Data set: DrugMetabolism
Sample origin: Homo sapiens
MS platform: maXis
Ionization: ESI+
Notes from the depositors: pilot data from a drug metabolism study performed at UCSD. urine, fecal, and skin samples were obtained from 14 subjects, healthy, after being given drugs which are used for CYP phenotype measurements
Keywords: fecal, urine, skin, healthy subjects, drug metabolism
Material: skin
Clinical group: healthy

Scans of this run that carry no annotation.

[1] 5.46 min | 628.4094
89.055 -> I=1.9
133.084 -> I=2.3
177.111 -> I=2.1
221.139 -> I=1.2
545.400 -> I=1.8
617.419 -> I=2.4
617.919 -> I=1.2
625.931 -> I=6.7
626.431 -> I=5.8
628.409 -> I=100.0

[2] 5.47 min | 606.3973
89.056 -> I=2.1
133.084 -> I=3.9
177.111 -> I=2.1
221.138 -> I=1.0
595.403 -> I=1.1
595.904 -> I=1.4
603.445 -> I=14.6
603.919 -> I=3.4
604.441 -> I=6.2
606.396 -> I=100.0

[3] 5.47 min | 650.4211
133.084 -> I=2.7
337.104 -> I=10.4
338.111 -> I=1.7
639.427 -> I=2.2
647.342 -> I=9.2
647.470 -> I=16.7
647.946 -> I=6.9
648.345 -> I=3.6
648.469 -> I=10.4
650.422 -> I=100.0

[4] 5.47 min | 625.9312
89.055 -> I=8.7
133.085 -> I=11.2
177.110 -> I=12.4
540.001 -> I=6.0
545.402 -> I=15.0
617.417 -> I=5.6
622.029 -> I=47.3
623.032 -> I=100.0
624.034 -> I=16.2
625.934 -> I=32.6

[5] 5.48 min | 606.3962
89.056 -> I=1.9
133.084 -> I=2.7
177.112 -> I=1.8
188.103 -> I=1.2
595.404 -> I=2.1
595.910 -> I=1.7
603.445 -> I=10.5
603.918 -> I=5.5
604.434 -> I=4.6
606.396 -> I=100.0

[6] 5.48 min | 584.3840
89.055 -> I=2.8
133.083 -> I=3.7
155.095 -> I=1.0
177.111 -> I=2.1
221.137 -> I=1.1
573.393 -> I=1.7
573.890 -> I=1.4
581.906 -> I=2.6
582.402 -> I=1.8
584.383 -> I=100.0

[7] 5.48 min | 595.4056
89.056 -> I=62.6
133.084 -> I=100.0
144.074 -> I=29.0
166.090 -> I=44.4
210.115 -> I=33.2
254.142 -> I=34.3
592.370 -> I=58.6
592.870 -> I=41.5
593.369 -> I=28.2
595.411 -> I=35.3

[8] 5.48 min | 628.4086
89.056 -> I=2.0
133.084 -> I=2.3
166.091 -> I=1.7
177.111 -> I=1.5
545.407 -> I=4.1
617.413 -> I=1.9
617.922 -> I=1.2
625.930 -> I=6.6
626.430 -> I=4.4
628.408 -> I=100.0

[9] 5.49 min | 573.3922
89.056 -> I=97.5
133.083 -> I=100.0
144.074 -> I=32.2
166.089 -> I=74.9
177.111 -> I=69.9
188.102 -> I=68.5
210.118 -> I=48.3
232.128 -> I=42.1
254.146 -> I=34.5
570.348 -> I=36.4

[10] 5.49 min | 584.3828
89.055 -> I=2.9
133.084 -> I=1.7
177.111 -> I=2.1
221.138 -> I=1.2
461.267 -> I=1.2
573.395 -> I=2.4
573.895 -> I=1.6
581.905 -> I=4.0
582.403 -> I=2.7
584.382 -> I=100.0

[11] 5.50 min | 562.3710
89.056 -> I=3.1
133.084 -> I=2.8
177.111 -> I=2.2
207.135 -> I=1.8
551.381 -> I=1.6
551.881 -> I=1.5
559.417 -> I=9.7
559.890 -> I=2.4
560.417 -> I=4.5
562.370 -> I=100.0

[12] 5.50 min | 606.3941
89.056 -> I=2.2
133.083 -> I=1.7
166.088 -> I=1.5
177.110 -> I=2.5
309.280 -> I=1.6
333.195 -> I=1.1
603.442 -> I=7.7
603.916 -> I=2.8
604.435 -> I=5.3
606.395 -> I=100.0

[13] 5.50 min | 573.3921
89.055 -> I=36.3
133.085 -> I=24.5
166.087 -> I=19.4
177.110 -> I=30.1
188.102 -> I=19.2
210.114 -> I=23.5
232.129 -> I=21.0
570.406 -> I=100.0
570.863 -> I=21.1
571.411 -> I=22.0

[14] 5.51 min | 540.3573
89.056 -> I=4.0
133.083 -> I=3.4
155.097 -> I=1.5
177.111 -> I=3.7
221.138 -> I=1.6
529.367 -> I=1.5
529.870 -> I=2.2
537.877 -> I=1.8
538.377 -> I=1.5
540.356 -> I=100.0

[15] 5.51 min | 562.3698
89.056 -> I=1.9
133.083 -> I=2.6
144.075 -> I=1.2
188.101 -> I=1.4
207.134 -> I=2.8
551.879 -> I=1.3
559.419 -> I=4.6
559.887 -> I=1.6
560.408 -> I=3.5
562.369 -> I=100.0

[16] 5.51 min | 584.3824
89.055 -> I=1.9
133.085 -> I=2.0
166.088 -> I=1.8
232.131 -> I=1.3
254.140 -> I=1.3
573.389 -> I=1.3
573.893 -> I=2.5
581.909 -> I=3.5
582.416 -> I=2.5
584.383 -> I=100.0

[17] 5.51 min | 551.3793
89.054 -> I=65.1
133.084 -> I=98.5
144.075 -> I=64.4
166.089 -> I=100.0
188.102 -> I=74.7
232.131 -> I=72.4
548.842 -> I=96.1
549.351 -> I=61.3
549.375 -> I=52.5
549.411 -> I=53.7

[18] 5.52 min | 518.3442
89.055 -> I=4.4
133.084 -> I=3.8
177.111 -> I=3.4
221.138 -> I=1.1
395.228 -> I=1.5
507.350 -> I=1.1
507.855 -> I=1.7
515.393 -> I=4.8
516.387 -> I=2.9
518.343 -> I=100.0

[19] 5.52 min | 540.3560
89.056 -> I=2.5
133.083 -> I=3.7
166.090 -> I=1.5
177.112 -> I=1.7
188.103 -> I=1.6
529.368 -> I=1.5
529.863 -> I=1.2
537.892 -> I=1.5
538.380 -> I=1.3
540.356 -> I=100.0

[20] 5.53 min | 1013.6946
133.084 -> I=0.6
1009.737 -> I=2.7
1010.749 -> I=1.3
1011.731 -> I=0.7
1013.695 -> I=100.0

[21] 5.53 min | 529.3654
89.056 -> I=41.5
133.084 -> I=31.8
166.089 -> I=27.4
188.102 -> I=29.9
210.116 -> I=25.0
232.130 -> I=20.3
526.332 -> I=24.6
526.377 -> I=100.0
526.830 -> I=14.4
527.386 -> I=39.9

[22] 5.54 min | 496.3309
89.056 -> I=3.7
133.084 -> I=3.0
155.098 -> I=1.8
166.089 -> I=0.9
177.111 -> I=2.2
199.124 -> I=0.9
373.215 -> I=1.3
485.345 -> I=1.1
493.851 -> I=0.8
496.330 -> I=100.0

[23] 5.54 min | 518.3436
89.055 -> I=3.2
133.083 -> I=2.4
155.097 -> I=1.2
166.089 -> I=1.6
177.112 -> I=2.1
210.116 -> I=1.1
507.350 -> I=1.6
515.391 -> I=2.7
516.385 -> I=1.5
518.344 -> I=100.0

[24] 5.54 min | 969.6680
965.711 -> I=2.8
966.714 -> I=1.4
969.668 -> I=100.0

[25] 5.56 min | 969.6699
177.110 -> I=0.6
965.717 -> I=3.8
966.667 -> I=0.9
966.722 -> I=1.1
967.672 -> I=1.0
969.667 -> I=100.0

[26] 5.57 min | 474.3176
89.054 -> I=2.3
177.112 -> I=2.0
313.268 -> I=1.5
351.211 -> I=1.6
363.172 -> I=5.1
419.236 -> I=2.7
455.374 -> I=2.3
471.363 -> I=3.3
472.362 -> I=1.7
474.318 -> I=100.0

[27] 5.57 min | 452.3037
89.056 -> I=6.5
111.071 -> I=2.7
133.085 -> I=7.5
177.111 -> I=5.6
178.112 -> I=2.4
395.331 -> I=1.7
435.326 -> I=3.7
449.325 -> I=3.8
450.356 -> I=2.3
452.305 -> I=100.0

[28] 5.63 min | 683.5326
133.085 -> I=75.4
177.109 -> I=47.4
337.106 -> I=51.6
338.104 -> I=44.0
365.139 -> I=43.7
366.142 -> I=82.2
679.949 -> I=44.2
681.472 -> I=41.9
681.520 -> I=39.0
683.536 -> I=100.0

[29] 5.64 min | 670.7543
133.086 -> I=5.3
166.091 -> I=4.1
221.136 -> I=5.1
663.417 -> I=3.3
667.453 -> I=5.4
667.505 -> I=5.4
667.795 -> I=10.1
668.478 -> I=3.9
669.095 -> I=8.4
670.753 -> I=100.0

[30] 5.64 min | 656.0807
117.088 -> I=4.6
133.085 -> I=7.7
137.105 -> I=4.5
177.112 -> I=6.3
337.105 -> I=3.8
338.107 -> I=3.0
339.108 -> I=3.1
639.504 -> I=3.5
654.425 -> I=5.6
656.077 -> I=100.0

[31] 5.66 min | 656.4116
108.083 -> I=5.8
117.089 -> I=9.2
133.084 -> I=4.3
177.114 -> I=6.7
338.104 -> I=4.6
639.504 -> I=4.5
653.431 -> I=4.5
654.431 -> I=6.2
654.763 -> I=9.0
656.411 -> I=100.0

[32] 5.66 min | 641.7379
89.056 -> I=7.6
133.085 -> I=4.0
166.089 -> I=4.0
177.111 -> I=7.1
221.137 -> I=4.1
639.396 -> I=3.4
639.498 -> I=3.7
639.744 -> I=7.4
640.085 -> I=9.5
641.736 -> I=100.0

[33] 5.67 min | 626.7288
89.055 -> I=2.9
133.082 -> I=3.7
144.073 -> I=3.4
177.111 -> I=3.8
437.339 -> I=2.8
541.008 -> I=3.1
623.031 -> I=33.6
624.031 -> I=22.3
625.038 -> I=4.1
626.726 -> I=100.0

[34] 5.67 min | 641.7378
89.056 -> I=4.9
117.089 -> I=5.4
133.083 -> I=4.2
166.089 -> I=5.4
175.133 -> I=5.0
177.112 -> I=5.0
639.452 -> I=5.8
639.751 -> I=9.8
640.089 -> I=8.0
641.735 -> I=100.0

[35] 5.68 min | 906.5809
89.055 -> I=0.9
133.085 -> I=1.7
177.106 -> I=1.4
188.102 -> I=1.7
874.086 -> I=0.9
902.682 -> I=1.0
903.644 -> I=1.8
904.106 -> I=11.0
904.599 -> I=11.3
906.580 -> I=100.0

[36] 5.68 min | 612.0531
89.055 -> I=6.4
133.084 -> I=5.3
144.076 -> I=2.5
177.110 -> I=4.1
188.102 -> I=2.6
377.216 -> I=2.2
604.725 -> I=2.3
605.053 -> I=2.1
610.393 -> I=5.0
612.051 -> I=100.0

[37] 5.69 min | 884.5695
133.083 -> I=1.9
166.088 -> I=1.4
177.110 -> I=4.2
265.163 -> I=1.3
463.276 -> I=1.1
880.606 -> I=1.4
881.621 -> I=1.9
882.085 -> I=8.0
882.594 -> I=9.2
884.566 -> I=100.0

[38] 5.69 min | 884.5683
89.055 -> I=1.3
133.084 -> I=2.8
177.111 -> I=1.7
851.562 -> I=1.6
852.060 -> I=1.5
880.612 -> I=1.5
881.613 -> I=1.4
882.089 -> I=12.6
882.591 -> I=12.2
884.568 -> I=100.0

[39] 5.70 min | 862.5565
89.053 -> I=1.3
117.087 -> I=1.4
133.082 -> I=3.4
144.076 -> I=1.1
177.112 -> I=1.9
859.575 -> I=1.0
859.653 -> I=0.9
860.075 -> I=8.6
860.578 -> I=10.0
862.554 -> I=100.0

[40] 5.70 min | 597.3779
87.043 -> I=1.8
89.057 -> I=2.1
133.084 -> I=6.5
166.087 -> I=3.4
177.111 -> I=4.4
188.102 -> I=2.6
254.143 -> I=2.8
590.387 -> I=2.7
595.721 -> I=3.5
597.376 -> I=100.0

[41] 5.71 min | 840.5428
89.056 -> I=2.5
117.090 -> I=1.2
133.083 -> I=2.5
177.111 -> I=3.1
265.164 -> I=1.1
808.032 -> I=1.0
836.581 -> I=1.9
838.063 -> I=13.5
838.569 -> I=13.6
840.541 -> I=100.0

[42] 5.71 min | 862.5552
89.056 -> I=1.2
133.084 -> I=3.1
177.109 -> I=2.0
188.108 -> I=1.2
829.550 -> I=1.3
830.056 -> I=1.9
851.564 -> I=1.2
860.075 -> I=9.6
860.580 -> I=11.1
862.554 -> I=100.0

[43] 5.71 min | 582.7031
89.055 -> I=2.8
133.083 -> I=6.7
144.075 -> I=4.9
166.088 -> I=2.5
188.103 -> I=2.4
210.117 -> I=3.0
221.139 -> I=3.3
276.158 -> I=2.5
581.044 -> I=3.7
582.700 -> I=100.0

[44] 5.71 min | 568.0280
89.056 -> I=4.8
133.082 -> I=5.7
144.075 -> I=3.4
146.096 -> I=1.9
166.090 -> I=2.6
177.112 -> I=3.3
188.102 -> I=2.4
210.115 -> I=3.8
221.135 -> I=2.0
568.025 -> I=100.0

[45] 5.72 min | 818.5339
89.056 -> I=1.9
117.090 -> I=1.6
133.084 -> I=3.9
166.089 -> I=0.8
177.111 -> I=2.5
188.102 -> I=1.3
221.136 -> I=1.0
816.049 -> I=8.3
816.553 -> I=9.0
818.528 -> I=100.0

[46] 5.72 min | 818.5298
89.056 -> I=1.4
133.083 -> I=2.4
177.112 -> I=2.0
221.139 -> I=1.1
243.152 -> I=1.2
265.163 -> I=0.8
808.039 -> I=0.8
816.049 -> I=12.9
816.553 -> I=12.4
818.529 -> I=100.0

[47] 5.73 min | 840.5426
89.057 -> I=2.0
133.084 -> I=2.5
166.087 -> I=1.9
177.113 -> I=1.8
807.541 -> I=2.5
808.548 -> I=1.2
830.046 -> I=1.3
838.063 -> I=12.6
838.562 -> I=14.8
840.541 -> I=100.0

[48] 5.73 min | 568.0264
85.097 -> I=1.8
89.057 -> I=2.1
133.083 -> I=7.2
144.074 -> I=2.4
166.088 -> I=1.7
177.112 -> I=5.5
199.138 -> I=1.7
565.400 -> I=2.1
566.379 -> I=1.9
568.025 -> I=100.0

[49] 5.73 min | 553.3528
89.056 -> I=3.7
133.084 -> I=4.8
144.076 -> I=3.7
166.087 -> I=3.4
177.111 -> I=4.0
210.114 -> I=3.1
232.129 -> I=2.4
550.629 -> I=24.5
551.633 -> I=9.4
553.349 -> I=100.0

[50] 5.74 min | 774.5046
89.055 -> I=2.1
133.083 -> I=3.5
166.089 -> I=1.2
177.110 -> I=2.6
188.103 -> I=1.3
221.137 -> I=1.5
459.324 -> I=1.2
772.024 -> I=8.6
772.526 -> I=8.4
774.502 -> I=100.0

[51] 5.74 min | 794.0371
89.056 -> I=27.9
133.083 -> I=44.4
144.074 -> I=17.7
166.089 -> I=15.0
177.111 -> I=27.2
188.101 -> I=24.4
265.166 -> I=18.2
763.510 -> I=18.5
791.550 -> I=46.2
794.038 -> I=100.0

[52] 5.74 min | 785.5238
89.057 -> I=68.2
133.083 -> I=81.2
144.075 -> I=32.2
166.087 -> I=29.4
177.111 -> I=59.9
782.484 -> I=100.0
782.996 -> I=83.1
783.496 -> I=62.7
783.546 -> I=57.7
785.516 -> I=43.1

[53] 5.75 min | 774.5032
89.056 -> I=1.6
133.083 -> I=2.3
177.112 -> I=1.9
199.125 -> I=0.9
221.137 -> I=1.3
763.516 -> I=0.9
764.013 -> I=1.2
772.025 -> I=12.8
772.527 -> I=10.6
774.502 -> I=100.0

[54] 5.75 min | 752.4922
89.056 -> I=2.6
133.084 -> I=3.9
177.111 -> I=3.3
199.127 -> I=1.6
221.139 -> I=1.8
243.151 -> I=1.4
265.165 -> I=1.5
750.010 -> I=9.4
750.510 -> I=8.9
752.489 -> I=100.0

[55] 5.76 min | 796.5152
133.083 -> I=2.2
144.074 -> I=1.5
166.091 -> I=1.8
188.102 -> I=1.8
210.117 -> I=1.4
763.503 -> I=1.6
764.015 -> I=1.9
794.038 -> I=9.4
794.541 -> I=9.6
796.515 -> I=100.0

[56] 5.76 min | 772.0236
89.055 -> I=30.6
133.084 -> I=34.5
166.088 -> I=9.5
177.110 -> I=31.2
188.101 -> I=16.6
221.136 -> I=14.4
265.164 -> I=11.7
741.497 -> I=16.9
742.499 -> I=11.0
772.026 -> I=100.0

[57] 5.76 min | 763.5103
89.056 -> I=64.2
117.088 -> I=37.1
133.083 -> I=61.1
166.089 -> I=53.8
177.111 -> I=52.3
188.102 -> I=39.3
760.475 -> I=100.0
760.982 -> I=77.8
761.479 -> I=62.5
763.508 -> I=58.1

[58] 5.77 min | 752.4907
89.056 -> I=1.5
133.083 -> I=3.2
177.111 -> I=1.7
221.140 -> I=1.6
265.164 -> I=0.9
741.499 -> I=1.1
741.999 -> I=1.0
750.011 -> I=12.0
750.511 -> I=8.7
752.489 -> I=100.0

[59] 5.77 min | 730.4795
89.057 -> I=2.4
117.087 -> I=1.0
133.084 -> I=3.7
177.111 -> I=3.4
188.101 -> I=1.1
221.137 -> I=2.0
265.164 -> I=1.5
727.998 -> I=8.4
728.500 -> I=7.4
730.476 -> I=100.0

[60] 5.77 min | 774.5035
89.056 -> I=1.5
133.084 -> I=2.0
144.076 -> I=1.7
166.088 -> I=1.7
177.111 -> I=1.5
741.494 -> I=1.4
742.005 -> I=1.9
772.024 -> I=11.2
772.526 -> I=10.9
774.502 -> I=100.0

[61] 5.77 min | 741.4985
89.055 -> I=62.5
133.084 -> I=100.0
166.088 -> I=38.7
177.111 -> I=54.1
188.103 -> I=35.6
210.117 -> I=40.9
738.463 -> I=89.5
738.968 -> I=73.8
739.467 -> I=66.9
741.501 -> I=58.5

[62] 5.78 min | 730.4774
89.055 -> I=1.7
133.083 -> I=2.4
177.111 -> I=2.6
221.138 -> I=1.9
697.973 -> I=0.9
719.482 -> I=1.2
719.987 -> I=1.1
727.998 -> I=10.7
728.500 -> I=8.9
730.477 -> I=100.0

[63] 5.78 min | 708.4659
89.057 -> I=3.0
133.083 -> I=4.9
155.097 -> I=1.1
177.110 -> I=2.9
221.137 -> I=1.8
265.165 -> I=1.1
697.477 -> I=1.0
705.983 -> I=7.7
706.488 -> I=6.8
708.463 -> I=100.0

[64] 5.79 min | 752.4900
89.055 -> I=3.1
133.083 -> I=3.6
144.075 -> I=1.8
177.111 -> I=2.0
719.488 -> I=2.6
719.986 -> I=1.8
741.496 -> I=1.5
750.010 -> I=10.8
750.517 -> I=10.1
752.490 -> I=100.0

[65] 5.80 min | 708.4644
89.056 -> I=2.2
133.084 -> I=2.6
166.088 -> I=1.1
177.111 -> I=2.2
221.137 -> I=1.4
675.462 -> I=1.2
697.471 -> I=1.2
705.985 -> I=10.7
706.488 -> I=8.4
708.463 -> I=100.0

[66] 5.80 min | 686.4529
89.056 -> I=2.7
117.088 -> I=0.9
133.084 -> I=3.8
177.110 -> I=3.7
221.138 -> I=1.7
675.457 -> I=1.1
675.961 -> I=1.0
683.972 -> I=6.4
684.474 -> I=4.4
686.450 -> I=100.0

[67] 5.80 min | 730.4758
89.056 -> I=1.8
133.083 -> I=3.2
166.088 -> I=1.7
177.111 -> I=2.7
188.104 -> I=2.0
221.137 -> I=1.6
697.976 -> I=1.9
727.997 -> I=10.1
728.500 -> I=9.0
730.476 -> I=100.0

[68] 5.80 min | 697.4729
89.056 -> I=75.2
133.084 -> I=100.0
177.110 -> I=74.2
188.102 -> I=34.4
210.113 -> I=34.7
380.283 -> I=45.6
694.437 -> I=85.6
694.939 -> I=67.7
695.439 -> I=48.9
697.468 -> I=52.9

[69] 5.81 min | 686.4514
89.055 -> I=2.4
133.083 -> I=2.8
166.089 -> I=1.2
177.111 -> I=2.8
221.138 -> I=1.8
653.947 -> I=1.2
675.459 -> I=1.7
683.972 -> I=9.5
684.474 -> I=6.8
686.450 -> I=100.0

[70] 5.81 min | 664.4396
89.055 -> I=2.7
133.083 -> I=4.5
177.110 -> I=3.6
221.139 -> I=2.0
243.153 -> I=1.0
653.449 -> I=1.7
653.944 -> I=0.9
661.959 -> I=5.8
662.463 -> I=5.8
664.437 -> I=100.0

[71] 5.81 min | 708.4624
89.056 -> I=1.7
133.083 -> I=2.8
144.076 -> I=1.6
177.110 -> I=3.0
365.139 -> I=2.3
675.459 -> I=1.4
675.964 -> I=1.4
705.986 -> I=7.7
706.485 -> I=6.3
708.463 -> I=100.0

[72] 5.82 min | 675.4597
89.056 -> I=100.0
108.084 -> I=51.4
133.084 -> I=72.9
166.087 -> I=70.7
177.111 -> I=76.2
188.103 -> I=57.5
365.134 -> I=43.2
672.420 -> I=77.1
672.925 -> I=73.8
675.461 -> I=58.0

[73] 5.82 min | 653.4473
89.056 -> I=48.6
133.084 -> I=45.8
144.074 -> I=25.5
166.089 -> I=32.6
177.110 -> I=35.6
188.103 -> I=45.0
210.118 -> I=28.2
232.129 -> I=32.7
337.106 -> I=100.0
653.445 -> I=32.8

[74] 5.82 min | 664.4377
89.056 -> I=2.5
133.084 -> I=2.6
177.110 -> I=2.2
221.138 -> I=1.3
631.934 -> I=1.2
653.445 -> I=2.0
653.946 -> I=1.2
661.958 -> I=8.6
662.460 -> I=6.1
664.437 -> I=100.0

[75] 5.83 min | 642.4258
89.056 -> I=3.0
133.084 -> I=3.8
177.111 -> I=2.9
221.138 -> I=1.8
243.150 -> I=1.2
631.432 -> I=1.3
631.933 -> I=1.4
639.945 -> I=5.6
640.447 -> I=4.8
642.424 -> I=100.0

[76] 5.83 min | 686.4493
89.056 -> I=2.9
133.084 -> I=3.5
166.089 -> I=2.7
177.111 -> I=2.1
188.102 -> I=1.7
221.141 -> I=2.1
653.946 -> I=1.8
683.971 -> I=8.6
684.473 -> I=4.9
686.450 -> I=100.0

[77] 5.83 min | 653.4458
89.056 -> I=40.4
133.084 -> I=39.4
144.076 -> I=23.1
166.089 -> I=24.3
177.111 -> I=37.6
210.116 -> I=25.3
337.105 -> I=100.0
338.108 -> I=25.8
650.411 -> I=41.8
650.913 -> I=30.7

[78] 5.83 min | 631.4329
89.056 -> I=100.0
133.084 -> I=98.8
144.074 -> I=39.5
166.089 -> I=90.2
177.111 -> I=60.0
188.104 -> I=71.9
210.115 -> I=48.9
232.129 -> I=39.8
628.396 -> I=50.3
631.438 -> I=38.4

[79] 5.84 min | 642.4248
89.056 -> I=2.1
133.084 -> I=3.3
177.110 -> I=2.8
221.138 -> I=0.9
609.423 -> I=1.1
631.433 -> I=1.9
631.934 -> I=2.0
639.947 -> I=7.0
640.448 -> I=5.6
642.424 -> I=100.0

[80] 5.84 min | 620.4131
89.057 -> I=3.1
133.083 -> I=4.6
177.111 -> I=2.5
199.124 -> I=1.5
221.137 -> I=1.7
540.005 -> I=3.7
609.420 -> I=1.6
617.933 -> I=3.9
618.433 -> I=3.8
620.411 -> I=100.0

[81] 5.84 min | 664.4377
89.056 -> I=2.5
133.083 -> I=3.5
166.088 -> I=2.4
177.112 -> I=2.0
188.104 -> I=1.6
631.430 -> I=1.4
631.937 -> I=1.4
661.957 -> I=5.0
662.457 -> I=6.1
664.438 -> I=100.0

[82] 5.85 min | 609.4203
89.056 -> I=54.4
133.084 -> I=100.0
144.075 -> I=50.7
166.089 -> I=68.4
177.111 -> I=59.9
188.102 -> I=60.7
210.116 -> I=47.2
232.130 -> I=50.7
276.154 -> I=30.0
609.419 -> I=40.0

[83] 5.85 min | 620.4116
89.056 -> I=3.1
133.084 -> I=2.8
177.113 -> I=2.8
477.991 -> I=1.5
540.005 -> I=4.2
609.419 -> I=2.7
609.924 -> I=1.4
617.935 -> I=4.6
618.436 -> I=3.8
620.411 -> I=100.0

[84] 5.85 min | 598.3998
89.055 -> I=3.7
124.077 -> I=1.0
133.084 -> I=4.7
177.111 -> I=2.8
221.138 -> I=1.6
243.152 -> I=1.1
587.914 -> I=1.3
595.919 -> I=2.5
596.420 -> I=2.7
598.398 -> I=100.0

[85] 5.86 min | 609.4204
89.054 -> I=91.7
133.084 -> I=94.9
166.089 -> I=95.9
177.112 -> I=92.3
188.100 -> I=73.2
210.115 -> I=64.3
232.131 -> I=57.1
606.383 -> I=100.0
606.886 -> I=73.9
609.424 -> I=57.8

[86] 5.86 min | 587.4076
89.055 -> I=100.0
133.084 -> I=88.6
144.074 -> I=40.4
166.089 -> I=79.8
177.111 -> I=57.6
188.102 -> I=81.3
210.114 -> I=50.1
232.129 -> I=43.8
254.143 -> I=46.8
587.409 -> I=46.1

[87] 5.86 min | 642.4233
89.056 -> I=2.8
117.089 -> I=3.3
133.084 -> I=4.0
137.104 -> I=1.7
177.112 -> I=3.5
221.137 -> I=1.9
609.420 -> I=2.5
639.947 -> I=6.4
640.443 -> I=4.7
642.424 -> I=100.0

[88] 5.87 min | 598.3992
89.056 -> I=2.8
133.085 -> I=3.0
177.111 -> I=2.6
199.126 -> I=1.1
221.138 -> I=1.6
587.409 -> I=2.1
587.906 -> I=1.6
595.919 -> I=3.8
596.421 -> I=2.8
598.398 -> I=100.0

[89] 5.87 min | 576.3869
89.056 -> I=2.4
133.083 -> I=4.1
155.097 -> I=1.1
177.111 -> I=2.7
221.138 -> I=1.8
565.397 -> I=1.3
565.896 -> I=1.0
573.907 -> I=2.0
574.407 -> I=1.8
576.385 -> I=100.0

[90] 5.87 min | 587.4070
89.056 -> I=66.1
133.083 -> I=100.0
144.075 -> I=52.1
166.089 -> I=73.1
177.112 -> I=63.0
188.104 -> I=36.9
210.118 -> I=46.2
232.129 -> I=38.6
461.268 -> I=40.7
584.372 -> I=44.4

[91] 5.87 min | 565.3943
89.056 -> I=69.6
133.083 -> I=100.0
144.074 -> I=67.5
166.089 -> I=75.2
177.112 -> I=61.6
188.103 -> I=84.1
210.116 -> I=68.0
221.135 -> I=32.2
232.130 -> I=47.9
439.255 -> I=36.5

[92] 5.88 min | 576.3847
89.055 -> I=2.4
133.083 -> I=3.0
177.111 -> I=2.2
188.103 -> I=1.3
199.125 -> I=1.0
565.396 -> I=1.7
565.895 -> I=1.3
573.906 -> I=2.5
574.408 -> I=2.1
576.385 -> I=100.0

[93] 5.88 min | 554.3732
89.056 -> I=2.8
133.084 -> I=4.8
144.075 -> I=1.3
177.111 -> I=3.0
221.138 -> I=1.6
543.381 -> I=1.4
543.882 -> I=1.6
551.630 -> I=2.3
552.393 -> I=1.4
554.372 -> I=100.0

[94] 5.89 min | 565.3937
85.096 -> I=45.0
89.056 -> I=86.7
133.083 -> I=96.5
144.074 -> I=100.0
166.090 -> I=85.3
177.112 -> I=66.6
188.101 -> I=92.7
210.115 -> I=67.6
232.129 -> I=70.3
562.853 -> I=44.4

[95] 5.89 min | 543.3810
89.056 -> I=100.0
133.085 -> I=59.2
144.076 -> I=48.5
166.090 -> I=52.6
177.112 -> I=49.4
188.103 -> I=51.5
210.114 -> I=28.2
221.137 -> I=23.9
232.128 -> I=27.7
525.292 -> I=21.1

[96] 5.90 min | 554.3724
89.056 -> I=2.5
133.083 -> I=2.9
177.111 -> I=2.3
199.125 -> I=1.1
221.138 -> I=1.3
543.382 -> I=1.6
551.632 -> I=3.1
551.895 -> I=2.4
552.396 -> I=1.3
554.372 -> I=100.0

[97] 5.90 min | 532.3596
89.056 -> I=3.7
133.084 -> I=4.9
155.097 -> I=1.2
177.111 -> I=2.5
199.125 -> I=1.2
221.138 -> I=1.1
521.365 -> I=1.2
521.867 -> I=0.9
529.883 -> I=1.4
532.359 -> I=100.0

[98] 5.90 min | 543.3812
89.056 -> I=84.7
133.085 -> I=100.0
144.075 -> I=62.0
166.088 -> I=58.8
177.110 -> I=25.9
188.103 -> I=90.3
210.116 -> I=45.1
221.140 -> I=25.8
232.128 -> I=33.7
254.144 -> I=23.8

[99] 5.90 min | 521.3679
89.056 -> I=100.0
133.084 -> I=57.0
144.076 -> I=19.2
166.088 -> I=38.2
177.110 -> I=35.8
188.103 -> I=41.5
210.113 -> I=31.9
232.131 -> I=24.0
395.227 -> I=34.5
521.367 -> I=20.6

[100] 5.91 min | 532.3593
89.056 -> I=3.0
133.083 -> I=4.0
144.074 -> I=1.0
177.111 -> I=2.2
199.125 -> I=0.9
221.140 -> I=0.9
395.226 -> I=1.3
521.373 -> I=1.2
521.874 -> I=1.3
532.359 -> I=100.0
